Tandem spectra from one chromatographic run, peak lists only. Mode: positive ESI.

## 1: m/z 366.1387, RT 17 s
main peaks: [105.035 243.098 278.903 300.885 301.885 366.139]
other peaks: [222.906 282.880 302.881 303.902]

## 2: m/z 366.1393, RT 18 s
main peaks: [105.029 106.039 243.098 278.911 299.897 300.887 301.883 352.395 366.138]

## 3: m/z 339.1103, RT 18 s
main peaks: [258.961 337.105]
other peaks: [105.033 163.073 181.047 198.994 217.007 230.929 233.966 234.903 252.912 260.961 270.919 276.971 290.899 296.921 308.906 314.920 326.919 339.110]

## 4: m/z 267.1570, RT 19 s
main peaks: [144.991 163.003 198.931 216.939 218.957 234.950 248.965 252.962 267.158]
other peaks: [84.958 98.985 105.032 116.995 181.010 197.012 200.946 212.945 215.022 230.957 235.950 236.965 253.958]

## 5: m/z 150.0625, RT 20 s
main peaks: [77.038 95.050 105.034 106.037]
other peaks: [97.008 99.001 121.019 125.000 133.986 134.942 150.063]

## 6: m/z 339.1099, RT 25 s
main peaks: [258.963 337.104]
other peaks: [105.035 163.075 197.010 198.997 215.024 217.009 233.967 234.954 240.950 252.910 259.968 260.960 267.918 269.918 270.920 276.972 285.064 308.910 337.046 339.112]

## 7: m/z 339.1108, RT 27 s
main peaks: [258.962 337.104]
other peaks: [84.960 105.032 163.075 198.995 217.005 233.968 240.952 241.018 252.913 259.963 260.963 270.921 276.974 290.902 296.921 308.913 339.115]

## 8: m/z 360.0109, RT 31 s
main peaks: [105.033 163.076 164.079]
other peaks: [163.051 269.918 299.899 310.911 338.909]

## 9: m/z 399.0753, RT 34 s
main peaks: [105.033 149.059 179.001 197.013 215.022 337.106 338.110 399.074]
other peaks: [160.989 267.054 285.063 308.910 313.901 332.898 371.078 389.091]

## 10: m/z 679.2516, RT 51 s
main peaks: [337.103 338.106 365.136 366.139]
other peaks: [367.141]

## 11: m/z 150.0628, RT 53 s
main peaks: [77.038 95.049 105.034]
other peaks: [106.035 106.050 134.942 143.984]

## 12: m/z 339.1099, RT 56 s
main peaks: [105.034 163.075 258.963 337.104]
other peaks: [198.995 215.025 215.951 233.969 259.960 260.915 260.962 269.919 276.969 295.922 296.919 299.908 308.908 314.928 339.109]

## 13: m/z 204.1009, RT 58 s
main peaks: [84.959 98.986 102.969 116.996 135.004 148.076 174.984 176.106 184.968 202.085 204.101]
other peaks: [105.035 138.965 144.990 153.020 156.971 163.002 163.026 174.057 177.110 197.015]

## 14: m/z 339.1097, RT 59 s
main peaks: [163.074 258.963 337.105]
other peaks: [105.032 197.011 198.997 215.022 233.966 234.949 240.949 252.908 253.924 259.962 276.972 290.894 295.917 299.900 308.906 331.216 339.107]

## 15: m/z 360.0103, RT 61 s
main peaks: [105.033 106.036 163.074 164.078]
other peaks: [98.989 269.921 290.900 329.883]

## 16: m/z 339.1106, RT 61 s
main peaks: [258.963 337.104]
other peaks: [105.033 163.077 198.011 198.994 215.021 217.005 233.967 234.898 240.941 252.911 259.964 269.922 270.919 276.974 290.899 295.915 308.904 314.922 331.213 339.113]

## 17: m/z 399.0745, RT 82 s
main peaks: [105.033 149.060 160.993 163.074 179.003 197.010 215.022 337.106 338.107 399.074]
other peaks: [216.030 233.028 267.054 270.922 285.061 308.905 331.219 378.873]

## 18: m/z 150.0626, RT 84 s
main peaks: [77.039 95.049 105.035 106.034]
other peaks: [78.996 121.023 122.018]

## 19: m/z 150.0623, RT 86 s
main peaks: [77.038 95.049 105.034 106.037]
other peaks: [99.004]

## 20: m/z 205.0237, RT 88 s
main peaks: [84.960 98.986 102.970 105.034 116.996 135.007 153.018 156.973 163.002 174.985 178.999 184.968 197.014]
other peaks: [77.040 138.963 144.993 181.011 200.945]

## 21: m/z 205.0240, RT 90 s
main peaks: [84.959 98.987 102.969 105.032 116.997 135.007 144.992 156.973 163.004 174.982 184.969 197.013]
other peaks: [77.039 104.957 120.981 138.964 153.021 158.990 160.989 179.000 181.015]

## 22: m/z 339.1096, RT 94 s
main peaks: [105.034 258.963 337.104]
other peaks: [163.077 181.053 197.014 198.995 215.018 217.007 233.969 234.961 241.013 252.914 259.966 260.960 270.914 276.973 290.897 299.897 308.902 337.193 339.108]

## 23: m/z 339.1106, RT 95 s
main peaks: [105.034 163.075 258.962 337.104]
other peaks: [158.927 181.054 198.995 215.018 217.005 233.970 252.914 259.963 269.918 272.927 276.975 290.900 294.912 299.900 308.911 313.925 314.924 339.114]

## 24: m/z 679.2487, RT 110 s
main peaks: [337.105 365.135 366.138]
other peaks: [337.048 338.110 367.144]

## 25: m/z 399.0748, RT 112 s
main peaks: [105.033 149.060 197.012 215.022 285.064 337.104 338.106 399.080]
other peaks: [160.990 179.001 267.052 267.913 308.914 350.866 354.890 356.888]

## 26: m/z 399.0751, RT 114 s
main peaks: [105.033 149.059 179.001 197.011 215.022 285.063 337.106 338.109]
other peaks: [160.991 241.038 267.054 308.908 327.875 331.215 371.082 399.076]

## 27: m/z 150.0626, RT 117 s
main peaks: [77.039 95.049 105.034]
other peaks: [97.007 105.008 106.036 106.048]

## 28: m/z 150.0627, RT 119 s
main peaks: [77.037 95.048 105.035 106.036]
other peaks: [96.052 106.046 142.985]

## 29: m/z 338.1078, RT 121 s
main peaks: [105.032 163.002 198.997 215.020 233.968 258.894 258.963 276.909 276.970 290.894 294.919 308.905 312.929 338.108]
other peaks: [98.987 181.052 197.012 259.966 260.918 313.920 336.191]

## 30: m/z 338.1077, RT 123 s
main peaks: [105.035 197.014 215.023 233.968 258.910 258.963 276.912 276.973 290.897 294.918 295.921 308.911 312.928 338.109]
other peaks: [160.994 181.051 270.920 296.928 331.214]

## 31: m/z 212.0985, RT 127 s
main peaks: [84.959 95.048 105.033 106.036 124.972 133.979 142.983 149.060 150.065 170.963]
other peaks: [77.039 134.943 134.977 143.985 152.951 161.955 163.964 172.966 174.984 176.977 179.005 199.048]

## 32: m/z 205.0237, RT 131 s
main peaks: [84.960 98.986 102.970 105.035 116.996 135.007 138.963 153.017 156.973 163.002 174.985 179.002 184.969 197.013 200.945]
other peaks: [77.040 99.989 120.982 144.990 160.987 181.014 192.957]

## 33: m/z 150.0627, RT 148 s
main peaks: [77.039 95.048 105.034]
other peaks: [106.045 139.028]

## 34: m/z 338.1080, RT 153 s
main peaks: [197.011 215.020 232.931 258.962 259.961 276.972 294.918 308.903 312.928 338.110]
other peaks: [233.969 250.941 258.895 276.906 314.934 331.213]

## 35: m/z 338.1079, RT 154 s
main peaks: [105.034 179.001 197.011 198.998 215.022 233.968 258.961 259.962 276.974 290.896 294.918 295.919 299.899 312.928 338.109]
other peaks: [149.061 250.946 276.905 308.912]

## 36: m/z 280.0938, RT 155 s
main peaks: [92.049 108.044 124.086 156.011 186.033 204.043 213.113]
other peaks: [93.054 95.059 107.060 109.047 110.059 120.055 122.071 123.078 125.089 157.014 205.045 206.041 214.116 280.094]

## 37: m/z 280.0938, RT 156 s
main peaks: [92.049 108.044 124.086 156.011 186.033 204.043 213.113]
other peaks: [93.053 95.060 107.060 109.047 110.059 120.055 122.071 123.078 125.071 125.089 157.014 205.046 206.040 214.116]

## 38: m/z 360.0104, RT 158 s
main peaks: [105.032 156.011 163.075 198.056 301.073 302.078 335.050 353.062]
other peaks: [180.045 279.087 289.095 336.052]

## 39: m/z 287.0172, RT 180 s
main peaks: [92.049 108.044 110.059 130.015 156.011]
other peaks: [65.038 93.052 109.047 120.054 132.013 157.013 158.008]

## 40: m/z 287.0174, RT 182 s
main peaks: [92.049 108.044 110.059 156.011]
other peaks: [65.039 80.049 93.052 109.047 120.054 130.016 132.013 157.013 158.007]

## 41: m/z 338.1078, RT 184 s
main peaks: [197.012 215.020 217.011 258.963 260.964 268.922 276.973 290.898 294.918 312.929 314.928 336.184 338.108]
other peaks: [156.011 198.995 233.964]

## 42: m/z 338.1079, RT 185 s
main peaks: [197.015 215.023 233.970 258.962 259.963 276.907 294.919 295.914 308.903 312.926 338.107]
other peaks: [196.985 276.974]

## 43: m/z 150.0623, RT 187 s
main peaks: [77.038 95.049 105.034]
other peaks: [78.040 97.006 106.041]

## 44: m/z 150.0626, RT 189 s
main peaks: [77.039 95.048 105.033 106.039]
other peaks: [139.029]

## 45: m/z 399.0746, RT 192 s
main peaks: [105.032 149.060 197.012 215.021 267.057 285.063 337.105 338.109]
other peaks: [160.990 163.076 178.999 267.915 290.896 308.905 336.880 368.880 371.081 389.091 399.080]

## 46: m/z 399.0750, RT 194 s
main peaks: [105.032 149.059 179.002 197.009 215.023 285.063 337.104 338.107 399.076]
other peaks: [150.063 163.078 308.908 389.091]

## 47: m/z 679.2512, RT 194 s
main peaks: [337.105 338.110 365.135 366.139]
other peaks: [367.143]

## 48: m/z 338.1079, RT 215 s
main peaks: [105.031 215.022 258.962 276.910 276.974 294.918 308.905 312.930 338.109]
other peaks: [198.994 252.915 258.922]

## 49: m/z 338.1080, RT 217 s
main peaks: [105.035 197.011 215.025 258.964 259.962 294.919 312.931 338.108]
other peaks: [198.995 233.969 250.939 258.908 276.972 308.907 336.187]

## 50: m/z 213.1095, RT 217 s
main peaks: [84.959 95.048 105.033 133.979 142.983 149.059 200.945]
other peaks: [77.038 102.969 106.035 115.968 125.985 150.061]

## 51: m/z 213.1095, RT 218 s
main peaks: [77.038 84.959 95.049 105.034 133.980 142.984 149.059]
other peaks: [102.970 106.035 130.933 143.983 152.954 156.973 158.926 172.971 174.984 213.110]

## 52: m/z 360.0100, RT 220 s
main peaks: [105.033 163.075 164.074]
other peaks: [95.048 290.893 299.904]

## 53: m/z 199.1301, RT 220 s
main peaks: [125.002 138.961 140.959 156.971 158.970 174.982 175.972 176.981 194.992]
other peaks: [105.033 106.991 120.953 151.045 152.950 157.977 174.001 192.983]

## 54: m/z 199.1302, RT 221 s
main peaks: [105.034 125.001 138.964 140.959 156.971 158.968 174.983 176.980 194.991 197.011]
other peaks: [106.991 116.976 120.953 150.955 152.950 155.993 170.964 173.998 175.971 179.001 192.983 193.983]

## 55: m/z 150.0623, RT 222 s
main peaks: [77.038 95.049 105.034]
other peaks: [105.012 106.038 121.018]

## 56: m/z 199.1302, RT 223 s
main peaks: [120.952 125.001 138.962 156.970 158.970 174.982 176.980 194.992]
other peaks: [78.997 105.035 106.992 116.974 140.959 168.963 170.962 174.000 175.982 177.975 179.000 188.970 192.984 199.133]

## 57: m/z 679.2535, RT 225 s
main peaks: [337.105 365.137 366.140]
other peaks: [338.105 365.049 367.139]

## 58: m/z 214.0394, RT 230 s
main peaks: [92.049 93.054 105.032 108.044 133.978 140.017 142.983 156.011 161.049 170.054 172.086 194.024 198.019 202.034 212.033]
other peaks: [70.979 80.049 84.959 110.057 131.058 180.007 197.012]

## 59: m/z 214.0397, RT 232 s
main peaks: [65.040 70.980 84.959 92.049 93.055 105.041 106.037 108.043 131.058 133.978 142.985 150.064 156.011 161.048 161.999 170.053 172.085 180.003 194.024 197.010 198.017 212.035]

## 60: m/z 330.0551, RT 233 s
main peaks: [105.034 149.059 156.076]
other peaks: [92.049 108.044 127.052 150.062 156.009 245.102 311.081]

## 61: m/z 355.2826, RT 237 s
main peaks: [197.010 215.022 285.064 355.283]
other peaks: [160.988 179.000 248.938 267.045 295.046 331.214]

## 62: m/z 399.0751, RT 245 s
main peaks: [149.059 197.011 215.021 337.105 338.102]
other peaks: [105.036 163.077 179.001 267.049 285.064 320.092 339.103 389.092 399.076]

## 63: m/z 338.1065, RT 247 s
main peaks: [258.963 294.916 312.930 320.089 338.102]
other peaks: [105.030 197.012 198.997 215.022 248.940 259.962 276.907 276.976 290.896 295.917 296.917 298.110 308.910 336.182]

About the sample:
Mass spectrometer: impact
Study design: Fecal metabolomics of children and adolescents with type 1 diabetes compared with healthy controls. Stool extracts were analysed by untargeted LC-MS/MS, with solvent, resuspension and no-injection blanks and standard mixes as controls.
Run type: standard
Method: C18 reverse phase, positive ESI, Bruker Maxis Impact
Extract: methanol-water (1:1)
Title: SEED Grants - - Fecal
MassIVE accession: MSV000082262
